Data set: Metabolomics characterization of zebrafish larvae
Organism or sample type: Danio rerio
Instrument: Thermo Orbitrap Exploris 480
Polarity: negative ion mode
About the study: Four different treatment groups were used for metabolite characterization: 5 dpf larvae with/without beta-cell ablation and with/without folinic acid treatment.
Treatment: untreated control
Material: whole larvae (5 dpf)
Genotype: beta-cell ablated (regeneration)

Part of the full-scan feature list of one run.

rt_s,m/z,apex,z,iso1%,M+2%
465,85.004,6.1e5,-,-,-
465,88.988,4.2e5,-,-,-
465,108.042,9.0e4,-,-,-
465,145.008,8.9e4,-,-,-
465,383.115,8.7e4,-,-,-
465,272.086,8.4e4,-,-,-
466,287.101,2.6e5,1,12,-
466,202.012,2.6e5,-,-,-
466,265.056,2.3e5,-,-,-
466,137.054,1.9e5,-,-,-
466,272.065,1.5e5,-,-,-
466,678.279,1.4e5,-,-,-
466,256.130,1.1e5,-,-,-
466,257.070,7.1e4,-,-,-
466,114.020,6.5e4,-,-,-
466,277.115,6.0e4,-,-,-
467,276.098,6.0e5,-,-,-
467,648.268,3.8e5,-,-,-
467,229.023,2.1e5,-,-,-
467,374.075,1.4e5,-,-,-
467,161.057,1.3e5,-,-,-
467,677.777,1.0e5,-,-,-
467,314.113,8.8e4,-,-,-
467,275.094,8.4e4,-,-,-
467,647.265,8.4e4,-,-,-
467,186.038,6.7e4,-,-,-
467,671.271,6.4e4,-,-,-
467,374.114,6.3e4,-,-,-
467,647.767,1.9e5,1,12,-
467,387.200,7.2e4,-,-,-
468,342.120,2.0e5,1,20,-
469,239.077,1.6e5,-,-,-
469,222.062,1.5e5,-,-,-
469,113.036,8.9e4,-,-,-
470,188.068,9.1e4,-,-,-
471,761.813,2.6e5,2,142,-
471,384.099,9.5e4,-,-,-
471,729.294,6.5e4,2,127,-
471,823.837,6.1e4,-,-,-
471,191.031,6.0e4,-,-,-
472,730.799,4.0e5,-,-,-
472,755.308,2.5e5,-,-,-
472,730.298,2.3e5,-,-,-
472,780.791,2.1e5,2,144,-
472,754.806,1.4e5,1,35,-
472,723.299,1.4e5,-,-,-
472,761.312,1.3e5,-,-,-
472,87.009,1.2e5,-,-,-
472,780.289,9.8e4,-,-,-
472,81.368,9.1e4,-,-,-
472,156.997,1.5e5,-,-,-
472,196.895,1.1e5,-,-,-
472,96.976,9.0e4,-,-,-
472,265.075,8.0e4,-,-,-
473,473.162,7.9e4,-,-,-
473,90.649,6.0e4,-,-,-
474,837.340,6.4e4,2,143,-
474,341.109,6.3e5,1,13,-
474,387.114,4.7e5,1,14,-
474,161.046,4.7e5,1,6,-
474,845.850,4.4e5,2,135,-
474,384.115,4.1e5,1,17,-
474,864.828,3.4e5,2,147,-
474,845.348,2.6e5,-,-,-
474,813.833,2.4e5,2,150,-
474,838.842,2.1e5,2,147,-
474,807.336,1.5e5,-,-,-
474,221.067,7.3e4,-,-,-
474,176.949,7.3e4,-,-,-
474,431.104,7.0e4,-,-,-
474,806.332,6.3e4,2,144,-
475,126.965,4.4e5,-,-,-
475,83.025,1.9e5,-,-,-
475,813.331,1.4e5,-,-,-
475,179.038,1.3e5,-,-,-
475,106.041,1.3e5,-,-,-
475,90.706,1.3e5,-,-,-
475,377.086,1.0e5,-,-,-
475,888.296,9.7e4,3,152,-
475,90.650,9.5e4,-,-,-
475,863.323,7.6e4,2,149,-
475,196.994,6.9e4,-,-,-
475,109.041,6.7e4,-,-,-
476,357.178,2.2e5,1,13,-
476,365.051,6.7e4,-,-,-
476,761.757,2.1e5,2,70,-
476,174.954,8.3e4,-,-,-
476,711.233,8.0e4,2,69,-
476,158.939,6.8e4,-,-,-
477,302.147,1.2e5,-,-,-
477,318.169,6.9e4,-,-,-
478,179.056,6.7e5,1,6,-
478,239.077,5.2e5,1,10,-
478,222.062,5.1e5,1,9,-
478,78.959,2.9e5,-,-,-
478,413.170,1.2e5,-,-,-
478,94.981,1.1e5,-,-,-
479,85.004,6.3e5,-,-,-
479,353.149,2.0e5,-,-,-
479,898.370,1.9e5,2,167,-
479,451.126,1.7e5,-,-,-
479,140.986,1.5e5,-,-,-
479,103.015,1.4e5,-,-,-
479,104.043,1.3e5,-,-,-
479,87.009,1.1e5,-,-,-
479,277.033,7.6e4,-,-,-
479,897.367,6.9e4,2,151,-
479,399.155,6.4e4,-,-,-
479,274.141,5.0e5,1,13,-
479,288.169,1.4e5,-,-,-
481,88.004,1.7e5,-,-,-
482,288.131,2.6e5,1,11,-
482,842.783,6.1e4,2,94,-
483,120.032,1.8e5,-,-,-
483,286.189,1.3e5,1,18,-
483,252.039,1.0e5,-,-,-
484,141.017,4.8e5,-,-,-
484,485.161,7.3e4,-,-,-
486,112.986,1.9e5,-,-,-
486,258.182,1.8e5,1,16,-
486,266.088,6.5e4,1,22,-
487,93.009,2.6e5,-,-,-
487,98.972,6.8e4,-,-,-
488,222.135,2.0e5,1,12,-
488,208.119,7.3e4,-,-,-
488,239.115,6.3e4,-,-,-
490,124.002,1.8e5,-,-,-
490,205.119,7.3e4,-,-,-
492,235.076,6.2e4,-,-,-
493,343.074,6.6e4,-,-,-
493,247.093,6.1e4,-,-,-
493,197.102,3.5e5,-,-,-
493,244.093,2.6e5,-,-,-
493,220.088,1.8e5,-,-,-
493,124.002,1.7e5,-,-,-
493,243.042,1.6e5,-,-,-
493,296.083,1.1e5,-,-,-
493,319.037,9.5e4,-,-,-
493,267.079,8.0e4,-,-,-
493,337.001,6.6e4,-,-,-
493,196.099,6.3e4,-,-,-
495,78.959,1.6e5,-,-,-
496,119.035,2.5e5,-,-,-
496,121.030,2.3e5,-,-,-
496,124.002,2.3e5,-,-,-
496,272.173,7.3e4,-,-,-
497,85.004,4.9e5,-,-,-
497,116.929,1.7e5,-,-,-
497,88.004,1.2e5,-,-,-
498,120.032,1.8e5,-,-,-
498,75.009,1.4e5,-,-,-
498,195.906,6.1e4,-,-,-
500,194.906,4.2e5,-,-,-
500,98.025,1.2e5,-,-,-
500,260.136,7.3e4,-,-,-
502,124.002,2.5e5,-,-,-
502,94.981,9.5e4,-,-,-
503,120.032,1.7e5,-,-,-
505,85.004,5.1e5,-,-,-
505,103.015,1.2e5,-,-,-
506,119.035,2.5e5,-,-,-
506,121.030,2.4e5,-,-,-
506,178.973,1.5e5,-,-,-
506,98.025,1.4e5,-,-,-
506,244.167,9.6e4,1,13,-
507,172.958,3.9e5,-,-,-
507,232.925,7.9e4,-,-,-
508,232.979,7.9e4,-,-,-
509,274.152,1.2e5,-,-,-
510,75.009,1.8e5,-,-,-
510,196.994,1.1e5,-,-,-
511,85.004,3.7e5,-,-,-
512,124.002,2.2e5,-,-,-
513,83.025,1.8e5,-,-,-
513,87.009,6.7e4,-,-,-
514,120.032,1.9e5,-,-,-
517,112.986,1.6e5,-,-,-
518,246.146,1.4e5,1,10,-
518,680.290,8.3e4,-,-,-
518,98.025,6.8e4,-,-,-
518,127.001,3.1e5,1,4,-
521,124.002,2.4e5,1,5,-
521,75.009,2.0e5,-,-,-
521,88.004,1.4e5,-,-,-
521,763.825,8.2e4,2,115,-
521,121.030,2.0e5,-,-,-
521,137.028,8.8e4,-,-,-
522,93.009,1.6e5,-,-,-
523,120.032,1.6e5,-,-,-
523,103.015,1.3e5,-,-,-
525,93.021,9.2e4,-,-,-
527,120.032,1.7e5,-,-,-
529,112.986,1.6e5,-,-,-
529,101.024,1.1e5,-,-,-
529,93.021,8.4e4,-,-,-
530,195.906,6.3e4,1,11,-
531,83.025,2.9e5,-,-,-
531,75.009,2.7e5,1,3,-
531,121.030,2.7e5,-,-,-
531,124.002,2.4e5,-,-,-
